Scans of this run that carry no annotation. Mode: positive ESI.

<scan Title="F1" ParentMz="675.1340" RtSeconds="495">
<mz>133.086 136.082 284.034 298.268 303.171 363.123 393.034 411.040 413.232 463.820 469.075 469.106 471.165 484.172 495.258 511.170 527.135 566.786 579.643 614.179 633.924 645.896</mz>
<intensity>202 467 108 101 104 82 193 134 147 88 1000 379 369 98 95 121 157 137 131 104 91 287</intensity>
</scan>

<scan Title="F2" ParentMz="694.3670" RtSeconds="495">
<mz>117.106 149.025 207.062 265.128 281.167 302.144 308.146 323.205 374.354 399.229 425.695 452.228 463.175 490.152 536.334 572.984 579.345 584.283 604.623 613.117 653.997 686.335</mz>
<intensity>397 905 524 619 413 413 429 492 746 746 698 651 556 444 413 492 1000 857 444 682 476 698</intensity>
</scan>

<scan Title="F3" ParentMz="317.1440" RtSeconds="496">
<mz>93.069 95.086 107.059 107.085 108.079 109.065 146.093 157.101 173.147 183.094 215.146 217.122 218.084 227.105 230.027 231.870 261.107 261.116 275.250 276.154 277.147 277.158</mz>
<intensity>84 119 98 84 130 84 112 119 130 165 102 144 91 119 109 116 282 1000 105 119 126 131</intensity>
</scan>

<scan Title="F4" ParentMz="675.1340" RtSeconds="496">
<mz>133.087 207.065 331.669 344.149 345.007 345.028 430.124 443.275 446.238 469.078 469.101 489.170 496.267 500.688 511.155 511.250 518.692 546.179 552.974 565.806 630.866 652.910</mz>
<intensity>201 169 480 214 253 182 214 214 331 1000 377 169 247 169 844 214 169 169 305 260 182 312</intensity>
</scan>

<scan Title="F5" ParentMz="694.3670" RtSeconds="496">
<mz>124.079 277.162 289.130 300.153 314.137 317.161 341.202 371.171 397.190 401.073 415.223 444.284 480.477 494.100 510.137 574.287 596.325 606.834 634.515 663.930 675.383 677.021</mz>
<intensity>452 693 919 1000 500 452 823 419 532 419 419 532 452 435 435 468 435 419 613 581 871 564</intensity>
</scan>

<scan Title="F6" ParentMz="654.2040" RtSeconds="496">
<mz>133.089 146.090 147.060 207.065 208.064 225.118 247.106 265.108 294.182 297.057 327.150 355.084 362.210 413.117 413.134 414.132 415.140 471.168 472.151 472.171 472.203 654.211</mz>
<intensity>51 52 58 253 55 43 53 84 37 53 56 78 66 333 298 107 49 1000 38 117 102 46</intensity>
</scan>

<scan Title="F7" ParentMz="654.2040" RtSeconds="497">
<mz>183.091 207.066 265.108 265.123 266.110 396.712 407.239 413.131 414.120 414.143 422.168 429.164 430.198 431.739 435.231 471.166 471.182 472.172 494.701 530.939 600.976 619.175</mz>
<intensity>85 161 217 371 81 150 78 618 86 125 91 72 104 110 119 1000 378 277 136 112 106 85</intensity>
</scan>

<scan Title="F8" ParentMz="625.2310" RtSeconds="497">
<mz>161.139 195.060 232.119 281.095 281.106 343.142 367.125 367.136 367.156 368.141 390.880 413.127 433.073 453.179 454.177 539.201 539.226 565.306 576.825 579.296 585.305 598.276</mz>
<intensity>132 128 146 565 254 349 147 517 253 334 149 153 125 1000 312 735 588 214 135 217 157 146</intensity>
</scan>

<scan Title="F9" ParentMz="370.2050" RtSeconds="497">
<mz>120.040 120.048 160.077 172.077 206.161 211.158 242.157 243.148 243.166 288.161 288.184 289.162 289.180 315.161 329.133 329.180 330.142</mz>
<intensity>32 42 195 91 61 60 297 71 42 1000 60 238 46 31 51 52 35</intensity>
</scan>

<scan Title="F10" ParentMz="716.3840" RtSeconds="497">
<mz>268.135 309.240 345.173 367.100 374.154 469.086 481.762 491.234 495.238 501.158 514.712 525.209 527.138 552.614 589.465 637.801 645.385 652.827 695.524 699.213 712.519 716.376</mz>
<intensity>235 190 222 163 163 301 196 360 412 190 543 183 216 190 274 216 203 196 190 222 170 1000</intensity>
</scan>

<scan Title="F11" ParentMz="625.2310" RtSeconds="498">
<mz>103.037 157.090 183.031 188.110 207.065 265.124 281.094 281.102 367.139 368.136 368.153 380.104 382.169 417.201 420.194 453.153 453.175 454.201 469.253 539.210 539.300 540.213</mz>
<intensity>74 102 76 74 150 171 94 269 978 100 113 71 95 95 79 195 1000 74 88 772 79 355</intensity>
</scan>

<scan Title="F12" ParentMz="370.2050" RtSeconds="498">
<mz>120.047 160.066 160.074 160.081 160.089 172.072 175.087 211.123 242.142 242.151 288.136 288.159 288.183 289.168 330.142</mz>
<intensity>77 32 124 79 36 30 47 42 52 223 33 1000 42 116 70</intensity>
</scan>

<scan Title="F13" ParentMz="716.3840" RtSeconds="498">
<mz>207.080 207.097 242.220 265.109 328.200 411.036 426.016 434.174 457.236 469.089 491.123 502.214 503.355 525.240 594.458 606.310 624.237 637.305 641.198 693.019 697.379 712.029</mz>
<intensity>1000 500 311 697 322 333 322 456 367 700 600 600 311 356 400 378 733 344 422 311 433 322</intensity>
</scan>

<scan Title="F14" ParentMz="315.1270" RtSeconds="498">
<mz>97.034 105.036 119.094 121.097 135.081 135.088 149.098 163.103 163.113 174.126 183.104 187.098 193.135 213.138 217.126 227.147 228.110 229.183 251.175 259.237 269.188 270.225</mz>
<intensity>512 324 480 1000 418 376 815 295 760 282 272 272 397 345 303 324 303 292 397 366 752 272</intensity>
</scan>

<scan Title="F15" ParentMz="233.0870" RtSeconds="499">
<mz>105.069 115.055 116.063 117.071 129.071 131.084 134.074 135.085 141.069 142.078 145.101 146.116 159.080 159.091 162.068 162.076 163.074 173.097 174.103 175.076 203.075 218.099</mz>
<intensity>217 173 86 151 208 103 310 94 237 197 451 114 966 166 1000 328 426 671 364 113 118 210</intensity>
</scan>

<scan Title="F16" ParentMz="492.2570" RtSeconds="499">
<mz>189.055 259.131 259.147 263.163 263.174 264.170 287.132 291.156 292.164 311.143 319.154 320.165 323.190 324.193 351.176 351.195 352.183 355.210 383.205 424.213 474.340 492.260</mz>
<intensity>107 235 203 221 172 124 107 550 151 153 1000 186 419 255 764 356 207 410 249 116 107 228</intensity>
</scan>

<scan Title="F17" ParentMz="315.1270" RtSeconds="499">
<mz>139.074 163.115 170.107 173.094 177.093 188.119 189.154 190.014 191.108 192.115 196.145 199.066 202.016 204.143 205.136 207.198 221.168 229.125 234.152 259.232 260.176 297.185</mz>
<intensity>143 1000 122 122 194 148 122 148 338 181 135 160 127 131 156 236 165 308 219 262 160 219</intensity>
</scan>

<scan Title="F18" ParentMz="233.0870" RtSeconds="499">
<mz>91.055 105.071 117.070 129.070 131.087 133.100 134.070 134.078 142.078 145.098 145.106 157.108 159.081 160.084 162.068 163.072 163.085 173.097 174.101 174.112 217.089 218.100</mz>
<intensity>128 95 91 132 94 92 224 133 252 79 190 71 681 74 1000 213 69 400 245 103 71 147</intensity>
</scan>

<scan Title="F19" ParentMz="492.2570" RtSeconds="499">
<mz>219.122 231.142 235.131 241.120 259.134 264.149 273.152 286.096 291.163 319.155 323.182 323.196 327.159 349.184 351.181 352.181 355.204 355.219 383.208 415.233 425.241 443.229</mz>
<intensity>70 94 95 80 117 85 267 104 323 557 176 124 71 98 1000 228 136 150 77 92 70 80</intensity>
</scan>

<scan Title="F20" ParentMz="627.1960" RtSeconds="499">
<mz>111.047 129.053 149.026 157.049 157.057 189.065 208.080 215.089 215.100 247.099 277.076 335.114 339.089 395.110 413.131 453.151 454.160 541.178 542.180 569.172 570.177 609.352</mz>
<intensity>210 192 212 1000 324 249 204 835 253 822 207 210 427 413 270 631 264 407 207 408 216 198</intensity>
</scan>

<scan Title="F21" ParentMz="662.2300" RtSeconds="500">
<mz>149.022 157.049 207.065 215.092 247.101 265.107 266.115 277.072 335.119 355.084 395.125 413.121 421.159 453.148 471.164 472.173 570.182 627.206 628.207 628.231</mz>
<intensity>30 52 65 249 36 1000 79 52 41 52 51 141 80 45 745 157 62 288 101 55</intensity>
</scan>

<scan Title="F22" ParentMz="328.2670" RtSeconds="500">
<mz>91.056 115.055 117.065 120.093 121.102 135.118 145.102 149.104 171.121 177.126 181.076 191.108 194.109 199.077 212.979 241.104 264.080 269.138 287.227 289.171 293.301 311.135</mz>
<intensity>282 329 313 306 530 368 266 1000 235 337 313 220 220 753 290 235 329 313 470 478 408 572</intensity>
</scan>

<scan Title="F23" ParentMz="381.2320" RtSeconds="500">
<mz>121.102 127.045 171.065 173.079 173.089 295.162</mz>
<intensity>33 31 1000 75 57 47</intensity>
</scan>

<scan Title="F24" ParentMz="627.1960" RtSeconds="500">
<mz>129.053 157.052 171.045 172.057 207.066 215.094 247.086 247.094 247.105 339.095 355.089 413.144 414.130 453.154 454.157 541.161 541.189 542.176 569.172 570.175 587.233 627.195</mz>
<intensity>181 548 244 147 510 514 178 344 190 301 150 187 291 901 217 406 246 165 535 176 183 1000</intensity>
</scan>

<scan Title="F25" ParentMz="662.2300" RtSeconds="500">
<mz>157.051 207.064 215.092 265.107 266.102 266.114 335.128 355.078 413.124 421.157 471.162 471.176 472.170 472.191 541.180 569.170 627.212 628.192 628.217 662.229</mz>
<intensity>73 87 292 1000 76 157 33 35 157 109 626 267 131 62 68 105 292 49 85 35</intensity>
</scan>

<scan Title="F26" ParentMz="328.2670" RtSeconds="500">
<mz>110.036 118.079 121.101 133.070 149.021 149.101 157.099 159.111 163.110 165.034 204.981 247.220 256.203 256.218 257.232 269.094 276.139 277.167 281.070 298.263 313.279 313.957</mz>
<intensity>653 805 1000 653 653 827 914 631 892 762 609 936 957 631 631 805 762 631 588 783 783 609</intensity>
</scan>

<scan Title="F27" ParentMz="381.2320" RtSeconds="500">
<mz>171.064 172.067 173.077 192.140 295.162</mz>
<intensity>1000 63 104 42 45</intensity>
</scan>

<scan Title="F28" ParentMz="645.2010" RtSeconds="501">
<mz>157.053 189.051 189.060 207.064 207.072 208.072 215.092 247.098 265.107 266.116 355.080 413.124 471.162 471.184 472.176 541.177 549.342 569.160 627.203 628.207</mz>
<intensity>132 32 35 139 68 37 349 105 1000 59 46 96 301 79 78 65 40 34 120 104</intensity>
</scan>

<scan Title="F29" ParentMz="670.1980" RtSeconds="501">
<mz>208.074 215.084 229.053 265.099 266.112 268.110 307.274 338.088 397.168 415.142 420.247 446.755 455.130 464.151 472.183 515.238 533.522 537.212 553.092 614.936 653.345 661.492</mz>
<intensity>488 523 674 843 669 361 593 384 372 593 663 407 627 442 826 535 616 419 361 1000 372 837</intensity>
</scan>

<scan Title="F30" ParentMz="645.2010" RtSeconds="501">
<mz>129.055 149.022 157.048 189.055 207.064 207.080 215.090 247.095 265.108 266.106 266.117 266.130 355.079 413.126 421.154 453.153 471.168 472.164 569.183 627.205 628.203</mz>
<intensity>46 36 46 35 180 36 197 52 1000 52 44 31 58 73 67 40 359 84 33 109 31</intensity>
</scan>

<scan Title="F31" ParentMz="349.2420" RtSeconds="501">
<mz>122.990 133.076 149.081 163.103 188.155 189.138 191.011 204.168 204.981 213.128 233.175 239.149 250.143 251.227 267.128 268.142 303.245 315.157 323.199 331.232 332.249 335.278</mz>
<intensity>533 489 337 272 467 315 283 717 695 402 522 293 337 402 413 391 478 293 380 1000 304 533</intensity>
</scan>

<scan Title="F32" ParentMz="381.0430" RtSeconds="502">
<mz>95.089 109.102 149.027 161.139 163.121 167.038 171.063 171.071 172.069 178.055 190.131 203.109 231.027 254.211 264.079 275.199 294.188 295.159 304.149 319.235 340.171 341.210</mz>
<intensity>180 215 215 170 205 195 1000 283 240 180 180 185 205 401 185 221 195 251 236 346 221 221</intensity>
</scan>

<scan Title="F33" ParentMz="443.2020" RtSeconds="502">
<mz>189.096 203.139 204.115 207.141 213.136 231.140 231.150 235.129 235.181 259.133 260.140 263.163 263.174 273.148 291.156 291.172 292.160 302.152 319.153 321.142 323.187 362.189</mz>
<intensity>243 188 275 165 373 1000 249 301 165 590 270 658 297 402 465 201 581 191 743 177 304 208</intensity>
</scan>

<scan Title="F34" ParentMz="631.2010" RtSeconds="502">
<mz>137.112 149.026 189.117 207.055 207.069 265.106 265.120 305.100 327.157 327.175 345.126 367.113 403.095 404.120 443.229 453.112 471.199 559.753 573.169 574.195 588.331 595.319</mz>
<intensity>364 1000 272 315 986 548 457 357 257 314 464 407 536 515 307 272 264 250 300 407 250 264</intensity>
</scan>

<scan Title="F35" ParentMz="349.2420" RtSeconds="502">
<mz>117.071 129.076 131.050 131.056 151.027 155.086 161.102 182.010 191.107 219.009 221.161 224.114 231.152 248.110 260.099 262.207 267.135 268.226 279.206 290.985 331.228 331.250</mz>
<intensity>226 355 711 531 395 428 387 371 419 258 387 234 266 355 274 282 718 395 242 355 290 1000</intensity>
</scan>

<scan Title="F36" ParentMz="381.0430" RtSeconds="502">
<mz>100.112 142.044 155.987 157.084 159.119 171.060 171.076 174.079 200.122 207.058 216.105 227.193 229.198 244.176 295.160 299.135 299.149 300.182 300.253 337.202 337.221 341.219</mz>
<intensity>163 150 170 190 197 510 632 231 279 224 163 170 163 163 292 299 388 320 612 163 150 1000</intensity>
</scan>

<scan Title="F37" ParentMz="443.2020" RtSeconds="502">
<mz>141.077 175.121 201.171 203.138 203.148 225.143 231.140 232.136 235.129 235.152 245.153 259.131 259.143 260.132 263.163 273.155 291.163 292.166 319.146 319.157 324.185 362.168</mz>
<intensity>132 150 121 189 111 128 910 150 419 165 114 410 224 141 744 323 1000 232 136 398 209 119</intensity>
</scan>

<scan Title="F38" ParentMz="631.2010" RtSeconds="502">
<mz>112.113 131.073 149.024 207.062 207.076 217.094 261.300 265.104 265.119 305.105 327.165 328.172 367.208 403.102 407.164 453.117 454.122 476.246 573.177 574.187 580.562 614.261</mz>
<intensity>146 226 219 1000 816 182 135 430 604 136 376 198 139 325 142 398 179 153 266 160 175 208</intensity>
</scan>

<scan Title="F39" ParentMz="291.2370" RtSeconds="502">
<mz>81.070 81.079 95.086 95.093 106.074 107.088 109.098 120.084 123.116 147.116 149.139 158.107 161.096 161.128 171.118 172.181 173.060 175.160 185.130 209.207 234.075 274.183</mz>
<intensity>296 272 1000 178 446 356 526 190 692 231 334 221 221 281 206 376 256 194 316 236 180 211</intensity>
</scan>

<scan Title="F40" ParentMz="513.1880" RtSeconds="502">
<mz>119.087 129.070 158.050 207.066 215.061 219.101 219.139 226.058 229.054 245.198 247.052 265.128 267.183 267.223 293.146 331.151 381.091 390.136 394.189 407.146 495.284 499.233</mz>
<intensity>598 322 287 563 310 333 333 621 517 287 287 333 1000 402 402 299 920 291 356 414 425 345</intensity>
</scan>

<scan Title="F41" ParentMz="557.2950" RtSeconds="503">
<mz>133.094 144.078 170.110 177.121 181.161 207.063 241.153 298.110 302.085 311.134 357.970 358.236 409.255 419.161 428.087 473.190 500.273 512.276 516.265 535.300 538.318 557.295</mz>
<intensity>103 197 76 91 73 88 85 71 73 73 71 71 82 159 71 218 303 73 73 112 71 1000</intensity>
</scan>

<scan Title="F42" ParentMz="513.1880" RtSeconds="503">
<mz>128.065 199.123 207.061 208.179 226.061 226.077 235.153 245.063 262.192 301.080 349.120 350.153 355.139 357.152 413.811 418.228 427.076 431.247 437.139 486.301 490.415 495.373</mz>
<intensity>532 325 721 883 1000 312 584 571 416 338 338 467 402 312 558 416 649 416 312 338 338 364</intensity>
</scan>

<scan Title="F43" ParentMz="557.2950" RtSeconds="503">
<mz>125.063 144.090 152.055 171.122 226.082 241.159 265.160 285.221 310.063 321.063 353.180 381.220 415.871 424.173 458.272 515.226 524.799 528.160</mz>
<intensity>553 1000 617 723 787 723 575 702 830 872 745 575 575 958 660 617 809 681</intensity>
</scan>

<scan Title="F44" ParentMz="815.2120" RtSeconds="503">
<mz>207.073 211.141 265.119 328.178 329.157 350.157 397.826 441.206 457.427 550.288 591.154 621.258 659.198 667.224 686.212 688.142 691.943 761.794 774.254 778.848 785.096 815.218</mz>
<intensity>13 10 14 12 32 16 12 15 15 28 23 12 15 18 14 11 10 12 11 16 12 1000</intensity>
</scan>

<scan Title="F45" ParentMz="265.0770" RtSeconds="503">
<mz>93.032 93.070 118.070 121.027 121.035 133.069 133.109 135.069 135.083 149.024 150.025 151.068 161.130 184.037 187.112 197.245 205.155 207.074 209.130 223.980</mz>
<intensity>44 42 38 85 49 37 34 53 37 1000 58 49 50 93 59 38 32 79 48 47</intensity>
</scan>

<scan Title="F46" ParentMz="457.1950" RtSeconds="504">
<mz>120.043 127.110 133.108 151.037 167.100 167.114 259.056 285.117 299.691 315.123 327.165 329.185 331.136 361.298 375.146 375.313 385.162 385.181 386.162 397.348 411.289 417.248</mz>
<intensity>72 147 109 77 121 229 191 72 82 757 82 84 116 80 140 154 1000 175 128 203 96 77</intensity>
</scan>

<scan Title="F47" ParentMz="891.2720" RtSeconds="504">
<mz>215.105 247.160 248.182 301.160 316.155 379.215 494.205 502.137 511.161 512.284 557.249 610.278 629.833 687.172 704.208 771.181 837.816 845.454 850.005 873.317 873.915 891.268</mz>
<intensity>19 12 28 12 15 12 13 19 12 12 18 13 13 13 24 12 13 18 24 14 15 1000</intensity>
</scan>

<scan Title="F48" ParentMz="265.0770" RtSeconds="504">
<mz>83.010 83.018 105.070 109.071 109.106 115.057 121.027 136.041 136.933 149.023 162.052 167.087 168.085 177.078 189.062 192.047 207.067 209.125 210.125 213.025 232.133 251.163</mz>
<intensity>74 58 47 46 42 52 97 39 72 1000 45 43 39 50 77 54 146 99 36 46 65 36</intensity>
</scan>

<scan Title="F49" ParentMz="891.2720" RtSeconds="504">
<mz>179.022 513.195 604.789 670.072 675.138 690.741 699.211 712.898 735.411 742.294 761.128 762.809 765.300 772.828 787.746 788.946 793.525 840.926 841.909 848.464 848.983 891.270</mz>
<intensity>14 16 21 34 13 15 23 35 29 15 15 25 15 16 17 15 13 16 72 13 18 1000</intensity>
</scan>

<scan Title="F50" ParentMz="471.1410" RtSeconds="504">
<mz>149.023 149.032 189.056 191.149 207.064 207.073 208.064 247.099 265.113 279.083 297.036 297.048 298.037 306.165 339.084 349.118 355.079 356.084 385.220 413.130 430.211 454.296</mz>
<intensity>739 166 1000 58 455 263 53 389 106 55 487 799 130 64 120 121 874 101 54 282 80 64</intensity>
</scan>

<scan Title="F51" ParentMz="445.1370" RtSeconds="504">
<mz>111.046 167.083 192.091 192.100 199.155 201.171 207.062 240.128 248.113 260.070 265.154 333.208 339.151 363.180 363.254 381.285 385.156 405.037 405.226 409.255 410.261 427.264</mz>
<intensity>93 144 112 90 86 65 69 56 56 65 77 67 60 60 73 172 146 84 60 1000 67 60</intensity>
</scan>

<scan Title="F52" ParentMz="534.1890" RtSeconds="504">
<mz>99.049 145.100 172.008 179.147 188.989 202.061 211.097 230.123 265.097 265.108 288.154 288.167 305.102 355.087 387.147 387.165 395.242 400.113 417.185 471.267 476.165 525.126</mz>
<intensity>554 446 398 458 410 482 386 776 453 961 458 398 410 374 819 554 711 434 446 542 1000 470</intensity>
</scan>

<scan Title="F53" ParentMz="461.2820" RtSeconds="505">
<mz>126.054 191.106 191.130 193.102 208.076 231.127 238.148 266.863 299.990 307.239 337.115 338.116 344.193 362.193 380.148 380.315 388.232 421.149 426.280 443.267 443.291 461.278</mz>
<intensity>329 184 204 289 237 184 250 204 342 224 276 381 342 309 246 302 302 401 335 250 296 1000</intensity>
</scan>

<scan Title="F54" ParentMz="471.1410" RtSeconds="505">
<mz>149.023 150.023 189.055 190.065 190.072 207.066 247.094 265.108 281.048 297.040 297.071 298.051 318.065 339.088 355.082 356.087 413.118 430.160 430.192 430.215 431.187 444.362</mz>
<intensity>762 94 916 78 135 1000 144 143 63 758 111 249 61 194 776 159 146 85 92 91 60 101</intensity>
</scan>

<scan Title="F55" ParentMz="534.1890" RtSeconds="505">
<mz>120.050 127.074 207.068 220.986 230.117 265.106 265.116 288.169 307.126 328.177 337.137 338.117 339.018 377.106 387.153 387.169 393.020 398.230 417.266 435.306 476.161 496.258</mz>
<intensity>512 474 486 412 512 967 428 914 848 499 412 412 537 499 983 1000 437 437 574 936 437 449</intensity>
</scan>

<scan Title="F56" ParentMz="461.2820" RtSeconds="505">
<mz>105.073 135.112 173.129 187.065 197.139 201.111 233.153 246.032 255.096 262.144 288.945 317.140 337.760 338.124 344.223 356.137 356.148 362.239 379.161 423.284 437.237 444.314</mz>
<intensity>343 189 217 350 280 210 210 280 196 273 238 252 259 1000 384 231 203 573 377 273 280 203</intensity>
</scan>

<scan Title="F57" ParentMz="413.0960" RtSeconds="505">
<mz>121.024 121.030 149.024 188.105 189.058 190.056 190.067 190.122 207.068 208.074 234.162 247.201 258.067 271.146 297.040 298.041 332.203 355.083 356.076 373.168 373.215 377.244</mz>
<intensity>47 73 734 42 429 42 49 69 134 54 50 57 39 40 1000 68 40 511 44 66 56 66</intensity>
</scan>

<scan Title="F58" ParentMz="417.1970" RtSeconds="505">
<mz>95.083 121.078 145.103 185.136 197.006 205.048 217.118 217.139 219.071 257.124 289.108 311.128 325.160 334.836 359.224 362.276 377.248 391.034 399.251 399.270 399.291 410.172</mz>
<intensity>237 483 229 195 305 195 403 297 203 220 237 263 237 513 1000 195 220 280 212 203 254 203</intensity>
</scan>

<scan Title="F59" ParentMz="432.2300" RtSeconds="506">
<mz>105.074 111.048 113.021 122.116 134.975 149.030 151.114 170.102 219.103 220.111 243.023 278.227 280.093 286.222 293.104 333.167 356.245 387.181 391.231 392.203 392.247 393.039</mz>
<intensity>446 487 301 1000 410 566 374 362 434 542 337 542 337 422 325 349 349 398 398 313 530 482</intensity>
</scan>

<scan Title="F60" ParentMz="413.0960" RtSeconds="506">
<mz>108.047 121.032 147.117 149.023 150.024 162.131 189.059 207.064 207.073 262.160 263.179 297.040 298.041 332.150 355.079 355.103 356.083 379.178</mz>
<intensity>50 94 30 520 32 79 427 94 38 57 32 1000 40 56 226 40 41 31</intensity>
</scan>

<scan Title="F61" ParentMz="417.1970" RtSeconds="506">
<mz>93.067 107.088 126.092 146.109 166.126 203.115 205.146 211.140 231.143 250.111 263.143 269.058 277.142 286.026 287.108 294.241 320.165 335.318 341.210 347.108 359.217 377.175</mz>
<intensity>400 300 362 350 375 312 375 475 325 350 312 575 362 338 300 325 412 362 1000 400 700 325</intensity>
</scan>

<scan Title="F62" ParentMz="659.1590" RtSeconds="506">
<mz>207.067 229.047 230.050 265.107 435.113 471.166</mz>
<intensity>221 1000 78 575 87 146</intensity>
</scan>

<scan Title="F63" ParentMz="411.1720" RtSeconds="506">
<mz>133.062 135.124 137.057 149.021 152.109 207.891 221.086 230.094 246.198 256.237 256.274 278.127 283.145 297.038 297.048 298.143 313.170 319.077 353.184 355.077 370.042 394.195</mz>
<intensity>230 540 214 524 349 230 246 325 254 294 222 214 230 920 937 1000 357 309 317 778 246 230</intensity>
</scan>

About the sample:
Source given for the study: cover crops
Preparation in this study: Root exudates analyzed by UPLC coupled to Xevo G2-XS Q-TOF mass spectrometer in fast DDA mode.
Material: root exudate
Data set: CoverCrop RootExudates LCMS/MS DDA
